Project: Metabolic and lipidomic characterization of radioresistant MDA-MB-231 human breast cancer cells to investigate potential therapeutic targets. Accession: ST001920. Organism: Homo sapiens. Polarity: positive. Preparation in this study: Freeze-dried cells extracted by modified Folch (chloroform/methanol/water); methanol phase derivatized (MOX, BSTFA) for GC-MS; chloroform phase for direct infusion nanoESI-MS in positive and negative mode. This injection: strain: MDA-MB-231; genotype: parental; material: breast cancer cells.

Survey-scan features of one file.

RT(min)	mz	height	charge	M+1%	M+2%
0.24	1019.2	1.7e4	1	84	-
0.24	825.6	1.7e4	-	-	-
0.24	811.7	2.3e4	-	-	-
0.24	834.6	2.0e4	-	-	-
0.24	730.5	1.8e4	-	-	-
0.24	1072.7	1.8e4	-	-	-
0.24	718.5	2.8e4	-	-	-
0.24	799.2	2.3e4	-	-	-
0.24	1033.7	2.0e4	-	-	-
0.24	1056.5	1.9e4	-	-	-
0.24	960.0	1.9e4	-	-	-
0.24	721.4	2.2e4	-	-	-
0.24	1063.1	2.2e4	-	-	-
0.24	1043.8	1.8e4	-	-	-
0.24	783.4	2.4e4	-	-	-
0.24	810.8	2.2e4	-	-	-
0.24	806.4	2.1e4	-	-	-
0.24	775.6	1.7e4	-	-	-
0.25	564.2	3.8e4	1	47	-
0.25	810.4	2.7e4	-	-	-
0.25	821.0	2.3e4	-	-	-
0.25	775.0	2.0e4	-	-	-
0.25	1072.4	1.9e4	-	-	-
0.25	1043.3	1.8e4	-	-	-
0.25	684.2	1.7e4	-	-	-
0.25	584.7	1.7e4	-	-	-
0.25	1033.3	1.9e4	-	-	-
0.25	617.0	1.9e4	-	-	-
0.25	641.3	1.8e4	-	-	-
0.25	895.9	3.2e4	1	53	-
0.25	707.5	2.4e4	-	-	-
0.25	1042.7	2.2e4	-	-	-
0.25	522.9	1.7e4	-	-	-
0.25	733.5	3.2e4	-	-	-
0.25	823.3	2.7e4	-	-	-
0.25	703.5	2.5e4	-	-	-
0.25	508.4	2.3e4	-	-	-
0.25	704.3	2.2e4	-	-	-
0.25	1032.6	1.8e4	-	-	-
0.25	609.0	2.9e4	-	-	-
0.25	576.7	2.6e4	-	-	-
0.25	594.0	2.3e4	-	-	-
0.25	579.9	1.9e4	-	-	-
0.25	834.9	1.8e4	-	-	-
0.25	598.0	1.7e4	-	-	-
0.25	730.8	1.7e4	-	-	-
0.26	817.2	3.7e4	-	-	-
0.26	585.0	2.7e4	-	-	-
0.26	763.4	2.0e4	-	-	-
0.26	508.8	2.3e4	-	-	-
0.26	719.5	2.2e4	-	-	-
0.26	707.6	1.9e4	-	-	-
0.26	794.5	1.8e4	-	-	-
0.26	704.8	1.7e4	-	-	-
0.26	610.2	2.6e4	-	-	-
0.26	768.5	2.5e4	-	-	-
0.26	704.5	2.5e4	-	-	-
0.26	1034.6	2.2e4	-	-	-
0.26	806.0	1.9e4	-	-	-
0.26	642.0	1.9e4	-	-	-
0.26	790.2	3.0e4	-	-	-
0.26	596.1	2.5e4	-	-	-
0.26	1036.9	2.2e4	-	-	-
0.26	792.5	2.2e4	1	58	-
0.26	826.3	2.0e4	-	-	-
0.26	944.5	1.8e4	-	-	-
0.26	533.2	1.8e4	-	-	-
0.26	609.9	2.4e4	-	-	-
0.26	986.3	2.3e4	-	-	-
0.26	1056.0	2.0e4	-	-	-
0.27	825.1	2.3e4	-	-	-
0.27	1035.1	2.3e4	-	-	-
0.27	805.7	2.1e4	-	-	-
0.27	522.6	2.1e4	-	-	-
0.27	744.5	1.8e4	1	69	-
0.27	1052.7	1.8e4	-	-	-
0.27	625.0	1.8e4	-	-	-
0.27	584.7	1.8e4	-	-	-
0.27	1035.9	2.9e4	-	-	-
0.27	611.2	2.7e4	-	-	-
0.27	613.0	2.0e4	-	-	-
0.27	1054.0	1.7e4	1	82	-
0.27	895.1	2.6e4	-	-	-
0.27	754.6	1.9e4	-	-	-
0.27	1087.0	1.7e4	1	87	-
0.27	762.2	3.6e4	-	-	-
0.27	579.0	2.8e4	-	-	-
0.27	808.7	2.6e4	-	-	-
0.27	610.0	2.6e4	-	-	-
0.27	684.1	2.4e4	-	-	-
0.27	721.4	2.2e4	-	-	-
0.27	504.5	2.0e4	-	-	-
0.27	813.7	1.8e4	-	-	-
0.27	825.4	1.7e4	-	-	-
0.27	734.8	3.2e4	-	-	-
0.27	577.0	2.7e4	-	-	-
0.27	815.1	2.6e4	1	72	-
0.27	782.2	2.4e4	-	-	-
0.27	776.9	2.0e4	-	-	-
0.27	773.4	1.9e4	-	-	-
0.27	537.4	1.9e4	-	-	-
0.27	824.2	1.8e4	-	-	-
0.27	840.6	1.8e4	-	-	-
0.27	1033.5	1.8e4	-	-	-
0.27	1039.2	1.7e4	-	-	-
0.28	784.1	2.3e4	-	-	-
0.28	944.1	1.8e4	1	74	-
0.28	824.7	1.7e4	-	-	-
0.28	750.4	1.7e4	-	-	-
0.28	611.0	3.2e4	-	-	-
0.28	615.0	2.4e4	-	-	-
0.28	592.7	2.3e4	-	-	-
0.28	814.9	1.9e4	-	-	-
0.28	616.9	1.9e4	-	-	-
0.28	1040.5	1.9e4	-	-	-
0.28	719.8	1.8e4	-	-	-
0.28	1028.1	1.8e4	-	-	-
0.28	640.2	1.7e4	-	-	-
0.28	1014.4	3.1e4	1	43	-
0.28	1034.6	2.4e4	-	-	-
0.28	1155.6	2.0e4	1	90	-
0.28	1033.0	2.0e4	1	86	-
0.28	831.8	1.8e4	-	-	-
0.28	833.1	2.3e4	-	-	-
0.28	792.3	2.0e4	1	66	-
0.28	607.9	1.9e4	-	-	-
0.28	813.0	1.8e4	-	-	-
0.29	808.5	3.3e4	-	-	-
0.29	794.6	2.5e4	-	-	-
0.29	1042.4	2.1e4	-	-	-
0.29	985.3	3.1e4	1	69	-
0.29	820.7	2.5e4	-	-	-
0.29	896.5	2.4e4	-	-	-
0.29	626.9	2.2e4	1	56	-
0.29	719.3	1.8e4	-	-	-
0.29	606.8	1.7e4	-	-	-
0.29	1036.6	2.2e4	-	-	-
0.29	746.7	3.3e4	-	-	-
0.29	812.0	2.0e4	-	-	-
0.29	1171.1	1.9e4	-	-	-
0.29	632.8	1.7e4	-	-	-
0.29	799.5	2.4e4	-	-	-
0.29	687.3	2.1e4	-	-	-
0.29	1034.2	2.1e4	-	-	-
0.29	806.3	1.8e4	-	-	-
0.30	1037.0	2.9e4	-	-	-
0.30	627.0	2.8e4	1	45	-
0.30	796.7	2.2e4	-	-	-
0.30	1031.7	2.0e4	-	-	-
0.30	565.0	1.8e4	-	-	-
0.30	1059.7	1.7e4	-	-	-
0.30	759.6	3.3e4	-	-	-
0.30	783.6	2.8e4	-	-	-
0.30	748.5	2.6e4	1	37	-
0.30	642.4	2.0e4	-	-	-
0.30	780.6	2.0e4	-	-	-
0.30	778.0	1.8e4	-	-	-
0.30	533.2	1.8e4	-	-	-
0.30	772.8	1.8e4	-	-	-
0.30	1168.3	2.6e4	1	74	-
0.30	798.4	2.3e4	-	-	-
0.30	585.3	2.2e4	-	-	-
0.30	834.1	2.1e4	-	-	-
0.30	1070.7	2.0e4	-	-	-
0.30	641.2	1.8e4	-	-	-
0.30	1072.0	1.8e4	-	-	-
0.30	1070.6	1.7e4	-	-	-
0.30	822.8	1.7e4	-	-	-
0.30	945.0	1.7e4	-	-	-
0.30	1009.7	3.6e4	-	-	-
0.30	564.4	2.6e4	-	-	-
0.30	774.6	2.5e4	-	-	-
0.30	809.6	2.3e4	-	-	-
0.30	685.0	2.3e4	-	-	-
0.30	796.0	2.2e4	-	-	-
0.30	1027.7	1.7e4	-	-	-
0.30	595.0	3.7e4	-	-	-
0.30	532.2	3.2e4	-	-	-
0.30	594.2	2.9e4	-	-	-
0.30	774.8	2.6e4	-	-	-
0.30	797.2	2.4e4	-	-	-
0.30	703.5	2.4e4	-	-	-
0.30	703.7	2.4e4	-	-	-
0.31	747.6	2.5e4	-	-	-
0.31	735.6	2.5e4	-	-	-
0.31	815.4	2.4e4	-	-	-
0.31	809.0	2.2e4	-	-	-
0.31	1071.6	1.9e4	-	-	-
0.31	841.0	1.8e4	-	-	-
0.31	677.0	1.8e4	-	-	-
0.31	817.4	3.4e4	-	-	-
0.31	1037.9	2.2e4	-	-	-
0.31	811.6	2.2e4	-	-	-
0.31	1014.8	2.1e4	1	70	-
0.31	772.6	1.9e4	-	-	-
0.31	504.6	1.8e4	-	-	-
0.31	820.7	2.7e4	-	-	-
0.31	834.2	2.4e4	-	-	-
0.31	704.6	2.7e4	-	-	-
0.31	838.3	2.1e4	-	-	-
0.31	596.2	2.1e4	1	54	-
0.31	579.9	1.9e4	-	-	-
0.31	757.9	1.9e4	-	-	-
0.31	956.8	1.9e4	-	-	-
0.31	1089.0	1.8e4	-	-	-
0.31	592.7	1.8e4	-	-	-
0.31	594.1	2.7e4	-	-	-
0.31	720.0	2.7e4	-	-	-
0.31	1168.7	2.2e4	-	-	-
0.31	824.4	2.1e4	-	-	-
0.31	566.2	1.9e4	-	-	-
0.31	897.5	1.9e4	-	-	-
0.31	622.3	1.8e4	-	-	-
0.32	608.5	2.5e4	-	-	-
0.32	841.7	2.2e4	1	47	-
0.32	1035.7	2.1e4	-	-	-
0.32	1057.4	1.8e4	-	-	-
0.32	598.8	1.8e4	-	-	-
0.32	687.9	1.8e4	-	-	-
0.32	812.1	1.7e4	-	-	-
0.32	718.5	2.9e4	-	-	-
0.32	762.8	2.0e4	-	-	-
0.32	809.1	1.8e4	-	-	-
0.32	1035.3	2.6e4	-	-	-
0.32	747.5	2.4e4	-	-	-
0.32	822.4	2.1e4	-	-	-
0.32	1072.5	1.9e4	-	-	-
0.32	744.5	1.8e4	1	61	-
0.32	1155.6	1.8e4	1	99	-
0.32	895.8	3.3e4	-	-	-
0.32	816.5	2.7e4	-	-	-
0.32	782.2	2.0e4	-	-	-
0.32	584.9	2.4e4	1	49	-
0.32	772.5	2.2e4	-	-	-
0.33	565.2	2.2e4	-	-	-
0.33	1033.3	2.2e4	-	-	-
0.33	1056.5	2.1e4	-	-	-
0.33	625.0	1.9e4	-	-	-
0.33	609.0	2.7e4	-	-	-
0.33	707.5	2.5e4	-	-	-
0.33	812.3	2.4e4	-	-	-
0.33	537.0	1.9e4	-	-	-
0.33	838.9	1.8e4	-	-	-
0.33	1019.9	1.8e4	1	64	-
0.33	811.4	1.7e4	-	-	-
0.33	734.0	2.9e4	-	-	-
0.33	1039.6	2.1e4	-	-	-
0.33	583.0	1.9e4	-	-	-
0.33	846.4	1.8e4	-	-	-
0.33	836.1	1.7e4	-	-	-
0.33	562.7	3.1e4	-	-	-
0.33	810.1	2.3e4	-	-	-
0.33	798.7	2.2e4	-	-	-
0.33	1056.8	1.9e4	-	-	-
0.33	834.5	1.8e4	-	-	-
0.34	795.7	2.7e4	-	-	-
0.34	592.4	2.0e4	-	-	-
0.34	1044.2	1.9e4	-	-	-
0.34	837.3	1.8e4	-	-	-
0.34	827.2	1.7e4	-	-	-
0.34	706.5	3.0e4	-	-	-
0.34	706.7	2.8e4	-	-	-
0.34	833.1	2.7e4	-	-	-
0.34	1032.0	1.9e4	-	-	-
0.34	631.0	1.8e4	-	-	-
0.34	782.5	3.5e4	-	-	-
0.34	817.0	3.1e4	-	-	-
0.34	810.5	3.0e4	-	-	-
0.34	578.0	2.7e4	-	-	-
0.34	825.2	2.1e4	1	83	-
0.34	791.3	1.8e4	-	-	-
0.34	986.7	1.8e4	-	-	-
0.34	1131.9	1.8e4	-	-	-
0.34	716.4	1.8e4	-	-	-
0.34	733.6	3.7e4	-	-	-
0.34	895.7	2.7e4	-	-	-
0.34	576.3	2.3e4	-	-	-
0.34	600.0	2.0e4	-	-	-
0.34	578.8	3.7e4	-	-	-
0.34	808.6	3.2e4	-	-	-
0.34	1036.9	3.0e4	-	-	-
0.34	768.5	2.8e4	1	70	-
0.34	610.8	2.5e4	-	-	-
0.34	792.4	2.2e4	-	-	-
0.34	627.4	2.1e4	-	-	-
0.34	790.8	2.0e4	-	-	-
0.34	735.6	1.8e4	-	-	-
0.34	1157.5	1.7e4	-	-	-
0.34	624.3	1.7e4	-	-	-
0.35	762.5	3.6e4	-	-	-
0.35	719.5	2.4e4	-	-	-
0.35	748.5	2.0e4	-	-	-
0.35	591.3	1.9e4	-	-	-
0.35	643.1	1.9e4	-	-	-
0.35	532.4	2.7e4	-	-	-
0.35	821.3	2.6e4	-	-	-
0.35	642.0	2.2e4	-	-	-
0.35	1040.0	2.0e4	-	-	-
0.35	609.8	1.9e4	-	-	-
0.35	1043.2	1.8e4	-	-	-
0.35	1071.3	1.8e4	-	-	-
0.35	671.0	1.7e4	-	-	-
0.35	764.3	1.7e4	-	-	-
0.35	836.4	1.7e4	-	-	-
0.35	730.5	1.7e4	-	-	-
0.35	759.9	3.5e4	-	-	-
0.35	936.4	2.0e4	-	-	-
0.35	600.9	1.8e4	-	-	-
0.35	770.7	1.8e4	-	-	-
0.35	804.6	3.8e4	1	61	-
0.35	759.7	3.8e4	-	-	-
0.35	817.1	2.7e4	-	-	-
0.35	795.6	2.5e4	-	-	-
0.35	796.2	2.3e4	-	-	-
0.35	823.1	2.1e4	-	-	-
0.35	744.6	2.0e4	-	-	-
0.35	835.0	1.9e4	-	-	-
0.35	813.8	1.9e4	-	-	-
0.35	832.0	1.8e4	-	-	-
0.35	759.1	3.7e4	-	-	-
0.35	762.4	3.2e4	-	-	-
0.35	593.2	2.3e4	-	-	-
0.35	756.5	1.8e4	-	-	-
0.35	1060.2	1.7e4	-	-	-
0.36	1014.3	2.9e4	1	56	-
0.36	611.3	2.6e4	-	-	-
0.36	721.2	2.6e4	-	-	-
0.36	985.5	2.6e4	-	-	-
0.36	537.2	2.2e4	-	-	-
0.36	747.4	2.1e4	-	-	-
0.36	578.0	3.0e4	-	-	-
0.36	817.4	2.7e4	-	-	-
0.36	750.6	2.4e4	-	-	-
0.36	676.2	2.3e4	-	-	-
0.36	719.6	2.2e4	-	-	-
0.36	799.8	1.7e4	-	-	-
0.36	607.1	1.7e4	-	-	-
0.36	593.3	2.1e4	-	-	-
0.36	748.6	2.0e4	-	-	-
0.36	1038.1	1.8e4	-	-	-
0.36	1040.7	1.7e4	-	-	-
0.36	774.9	3.0e4	-	-	-
0.36	585.1	2.9e4	-	-	-
0.36	812.6	2.6e4	-	-	-
0.36	832.3	2.4e4	-	-	-
0.36	770.5	2.0e4	-	-	-
0.36	617.0	1.8e4	-	-	-
0.36	1044.9	1.7e4	1	64	-
0.37	1010.2	3.5e4	-	-	-
0.37	817.6	3.1e4	-	-	-
0.37	808.7	2.5e4	-	-	-
0.37	704.5	2.4e4	-	-	-
0.37	763.0	2.2e4	-	-	-
0.37	806.4	2.2e4	-	-	-
0.37	1038.4	2.1e4	-	-	-
0.37	686.2	1.7e4	-	-	-
0.37	826.7	1.7e4	-	-	-
0.37	535.4	1.7e4	-	-	-
0.37	595.3	3.3e4	-	-	-
0.37	768.5	3.0e4	-	-	-
0.37	817.1	2.4e4	-	-	-
0.37	797.5	2.2e4	-	-	-
0.37	752.4	2.2e4	-	-	-
0.37	983.4	2.0e4	-	-	-
0.37	1039.0	2.0e4	-	-	-
0.37	757.8	2.0e4	-	-	-
0.37	614.9	2.0e4	-	-	-
0.37	590.9	1.8e4	-	-	-
0.37	824.7	1.7e4	-	-	-
0.37	814.6	2.7e4	-	-	-
0.37	775.4	2.2e4	-	-	-
0.37	1170.5	2.1e4	-	-	-
0.37	1008.7	2.1e4	-	-	-
0.37	563.8	2.0e4	-	-	-
0.37	1041.8	2.0e4	1	99	-
0.37	598.6	2.0e4	-	-	-
0.37	986.8	1.9e4	-	-	-
0.37	1155.8	1.7e4	-	-	-
0.37	814.5	2.7e4	-	-	-
0.37	608.9	2.4e4	-	-	-
0.37	811.4	2.1e4	-	-	-
0.37	671.4	1.8e4	-	-	-
0.37	718.6	3.4e4	-	-	-
0.37	585.2	2.5e4	-	-	-
0.37	766.5	2.0e4	1	75	-
0.37	842.7	1.7e4	-	-	-
0.38	985.3	2.6e4	1	83	-
0.38	576.5	2.4e4	-	-	-
0.38	796.7	2.4e4	-	-	-
0.38	686.2	2.0e4	-	-	-
0.38	785.3	3.3e4	-	-	-
0.38	895.7	2.7e4	-	-	-
0.38	615.1	2.4e4	-	-	-
0.38	480.6	1.8e4	-	-	-
0.38	810.5	3.2e4	-	-	-
0.38	1039.1	2.6e4	-	-	-
0.38	704.8	2.1e4	-	-	-
0.38	823.4	1.9e4	-	-	-
0.38	1015.5	1.8e4	-	-	-
0.38	1007.5	1.8e4	-	-	-
